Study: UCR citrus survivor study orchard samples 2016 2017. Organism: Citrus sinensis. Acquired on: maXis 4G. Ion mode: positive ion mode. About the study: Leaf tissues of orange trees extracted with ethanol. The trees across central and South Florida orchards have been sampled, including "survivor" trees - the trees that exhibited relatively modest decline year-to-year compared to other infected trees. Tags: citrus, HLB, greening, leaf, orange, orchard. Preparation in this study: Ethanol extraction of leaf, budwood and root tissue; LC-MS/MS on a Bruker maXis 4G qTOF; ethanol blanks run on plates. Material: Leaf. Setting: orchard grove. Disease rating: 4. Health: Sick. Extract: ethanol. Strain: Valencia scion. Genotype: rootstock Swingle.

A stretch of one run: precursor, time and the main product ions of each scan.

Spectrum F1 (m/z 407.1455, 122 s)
strong (>30%): 297.0866 389.1328 407.1465
medium (5-30%): 127.0387 173.1353 188.0349 224.0949 227.0768 238.0784 243.1605 269.0887 313.0721 315.0952 321.0825 325.1197 333.1122 339.0935 343.1354 371.1188 390.1124 390.1552 397.9726

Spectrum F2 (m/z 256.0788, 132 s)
strong (>30%): 116.9856 189.0579 207.1395 229.0490
medium (5-30%): 147.1151 161.0625 165.1286 174.1062 177.0096 189.1303 201.0432 208.1398 217.0528 218.9815 220.9957 221.0222 227.0661 231.0962 243.0554 244.9944 247.0750 256.0794

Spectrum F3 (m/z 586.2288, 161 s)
strong (>30%): 218.1214 380.1702 586.2286
medium (5-30%): 119.0494 151.0746 174.0923 175.0388 177.0560 199.0380 207.0647 228.0992 229.0776 381.1749 409.0737
weak (<5%): 208.0739 233.0364 271.0602 272.0662 343.1240 583.1660 583.2703 584.1927

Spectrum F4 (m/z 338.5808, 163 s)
strong (>30%): 221.0227 271.0612
medium (5-30%): 99.0801 127.0393 133.0864 145.0316 145.0529 149.0949 153.0178 171.0005 173.0073 174.0621 177.0594 204.0509 215.0289 237.0250 261.1051 275.0452 306.1007 319.1199 327.1353 337.0590

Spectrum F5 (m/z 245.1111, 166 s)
strong (>30%): 189.0555 245.1142
medium (5-30%): 83.0468 85.0291 97.0272 129.0648 131.0475 161.0545 173.0810 176.9739 177.0511 187.0368 189.0141 227.1038 228.0781 229.0696 229.0869 230.0861
weak (<5%): 132.0401 187.0008 243.0947

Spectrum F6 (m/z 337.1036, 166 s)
strong (>30%): 337.1073
medium (5-30%): 125.1345 145.0244 160.9869 163.0335 177.0552 221.0984 227.1337 232.0658 249.0949 259.0479 281.0396 291.1283 296.0514 317.0984 335.2124
weak (<5%): 179.0724 264.0629

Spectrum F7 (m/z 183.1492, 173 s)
strong (>30%): 156.1383 183.1509
medium (5-30%): 97.9742 141.9599 159.9727
weak (<5%): 157.1437

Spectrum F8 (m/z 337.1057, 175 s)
strong (>30%): 337.1060
medium (5-30%): 174.1331 191.0208 221.0686 296.9477 300.1994 312.0813 335.0668
weak (<5%): 93.0683 110.0962 125.0936 125.1314 133.1002 147.0465 151.0811 176.0453 177.0531 178.0771 203.0758 217.1639 273.0537 317.0384

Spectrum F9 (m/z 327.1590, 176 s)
strong (>30%): 327.1621
medium (5-30%): 121.0650 161.0154 173.0933 195.0720 196.0947 204.0460 220.0291 229.0452 231.0387 239.0670 241.0470 259.0868 271.0620 271.0937 272.1017 285.1080 287.0361 297.1162 325.0552 325.1646
weak (<5%): 224.0489

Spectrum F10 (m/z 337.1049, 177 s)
strong (>30%): 337.1058
medium (5-30%): 111.0439 132.0790 135.0225 142.1038 151.1121 158.0822 158.9947 190.0746 195.0296 199.0493 205.0731 207.0627 254.0571 277.1427 284.1487 316.0581 318.0563 335.0405 335.0768
weak (<5%): 189.0513 237.2037

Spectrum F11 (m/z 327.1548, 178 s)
strong (>30%): 149.0609 271.0951 297.1124 327.1592
medium (5-30%): 83.0479 121.0638 125.0624 150.0668 167.0709 175.0378 183.0848 185.0918 205.1178 223.1369 224.1380 239.0675 241.1476 259.0962 285.1107 286.1114 298.0453 325.1608

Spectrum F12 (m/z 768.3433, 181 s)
strong (>30%): 152.1062 664.3276 768.3410
medium (5-30%): 121.0686 145.0481 161.1334 175.0363 177.0517 178.0607 187.1270 207.0675 207.1387 220.0663 229.0895 303.1423 396.1713 458.1997 665.3101 765.2563 766.1508 766.2302 766.3365

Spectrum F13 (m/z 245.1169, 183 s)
strong (>30%): 131.0483 189.0548 245.1200
medium (5-30%): 115.0511 129.0780 134.0359 147.0436 151.0801 159.0783 171.0432 173.0947 185.0691 187.0308 190.0565 193.1016 202.0558 219.0807 229.0880 230.0938 243.0665
weak (<5%): 210.0722 229.0458

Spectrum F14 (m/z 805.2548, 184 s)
strong (>30%): 329.1018
medium (5-30%): 129.0497 153.0161 187.1120 191.8483 207.0695 209.0807 253.0842 255.0724 270.0879 283.0961 297.0773 307.0861 311.0461 311.0963 312.0532 330.1069 345.1232 497.1438 498.1448 643.2045 644.2014

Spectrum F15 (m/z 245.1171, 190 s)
strong (>30%): 189.0562 229.0794 245.1138
medium (5-30%): 95.0838 109.1041 118.0763 124.9908 159.0546 169.0685 170.0709 174.0576 175.0451 187.0410 188.0674 201.0483 213.0459 224.2179 230.0879 234.0480
weak (<5%): 190.0547 225.0679 243.0912

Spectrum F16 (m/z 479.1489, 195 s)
strong (>30%): 147.0422 193.1626 211.1665 251.0697 269.0794 318.0996
medium (5-30%): 95.0841 105.0392 133.0996 136.1219 146.1067 177.1609 195.1723 212.1721 231.0611 252.0651 257.0744 285.0652 303.0700 304.0842 319.1023 477.1965

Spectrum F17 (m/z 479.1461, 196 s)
strong (>30%): 251.0682 303.0731 318.0968
medium (5-30%): 127.0355 139.1134 147.0398 175.1445 193.1619 195.1738 211.1744 212.1762 229.0938 253.0965 257.0677 258.0674 260.0553 269.0757 285.0602 289.0551 304.0753 319.1037 337.0603

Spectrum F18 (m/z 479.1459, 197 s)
strong (>30%): 177.1631 251.0698 269.0755 318.0949
medium (5-30%): 133.0929 135.1187 147.0455 155.1132 175.1476 207.1402 211.1652 223.1011 252.0738 285.1684 289.0494 289.1614 303.0718 303.1653 304.0829 318.1386 319.0972 321.1294

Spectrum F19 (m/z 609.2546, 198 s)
strong (>30%): 207.0656
medium (5-30%): 175.0394 208.0687 301.0706 303.0862 369.1201
weak (<5%): 147.0433

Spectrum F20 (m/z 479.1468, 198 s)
strong (>30%): 251.0650 269.0784 285.1731
medium (5-30%): 106.0763 119.0433 147.0464 163.1454 175.1467 177.0527 178.1667 267.0263 267.1690 269.0330 270.0882 301.1799 332.1994 340.1054 394.9286 422.0861 448.1598 477.1674 479.1491

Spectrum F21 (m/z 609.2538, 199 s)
strong (>30%): 207.0647
medium (5-30%): 119.0484 175.0394 208.0686 301.0706 303.0833 369.1181 370.1248
weak (<5%): 147.0447 351.1124

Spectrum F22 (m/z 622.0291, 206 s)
strong (>30%): 281.1755 622.0266
medium (5-30%): 121.0679 133.1028 147.0494 159.0762 163.1528 207.0652 237.0929 259.0964 269.9381 305.2372 311.0842 323.2646 331.9522 415.0715 528.6782 540.0061 542.1547 558.0007 589.3470 619.2649

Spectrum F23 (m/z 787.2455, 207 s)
strong (>30%): 311.0918 479.1338
medium (5-30%): 85.0279 147.0637 153.0152 174.9698 187.1173 207.0677 245.0461 252.0833 279.0662 283.0962 303.0839 311.0479 312.0949 313.0849 447.1129 467.1392 480.1362 625.1840 630.6392 784.4061

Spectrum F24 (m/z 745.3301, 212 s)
strong (>30%): 717.3260 745.3289
medium (5-30%): 113.0917 129.0551 137.0631 170.0582 177.0489 195.1117 214.0966 229.0840 294.1123 365.1972 413.1868 430.2079 511.1747 519.6115 560.2421 617.2823 656.2872 670.8816 743.2784 743.3594

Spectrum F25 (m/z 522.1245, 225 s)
strong (>30%): 274.0718 522.1222
medium (5-30%): 231.0527 259.0503 275.0777
weak (<5%): 322.1667 357.1960 506.6951

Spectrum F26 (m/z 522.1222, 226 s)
strong (>30%): 274.0730 522.1263
medium (5-30%): 133.9730 134.0630 145.0514 149.1324 162.8233 185.0488 219.1646 229.0541 231.0467 245.1169 271.1920 274.1855 275.0753 283.1236 286.1204 355.1750 356.1215 393.1033 407.1200 519.1786

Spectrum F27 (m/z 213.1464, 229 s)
strong (>30%): 213.1459
medium (5-30%): 84.9542 125.9889 143.9974 152.0285 169.0644 201.0906 203.1695

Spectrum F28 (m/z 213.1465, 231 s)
strong (>30%): 213.1459
medium (5-30%): 105.0355 126.0917 159.1021 190.0329 195.1250 197.1201
weak (<5%): 183.9325

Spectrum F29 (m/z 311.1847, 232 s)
strong (>30%): 311.1815
medium (5-30%): 95.0844 128.9859 193.0363 201.0540 215.0211 219.0168 234.0348 245.0022 248.0482 251.0707 251.1031 255.0686 256.0996 260.0737 266.0674 271.1397 275.0797 277.9700 299.1089 302.0737 309.1241

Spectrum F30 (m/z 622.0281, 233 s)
strong (>30%): 622.0299
medium (5-30%): 127.0379 207.0668 323.2539 383.6737 391.6617 393.9663 458.3442 488.2400 506.2131 619.2075 619.2808 620.2134
weak (<5%): 81.0706 274.0705 324.1910 343.2744 366.1570 417.1550 505.6656 525.6866 579.1757
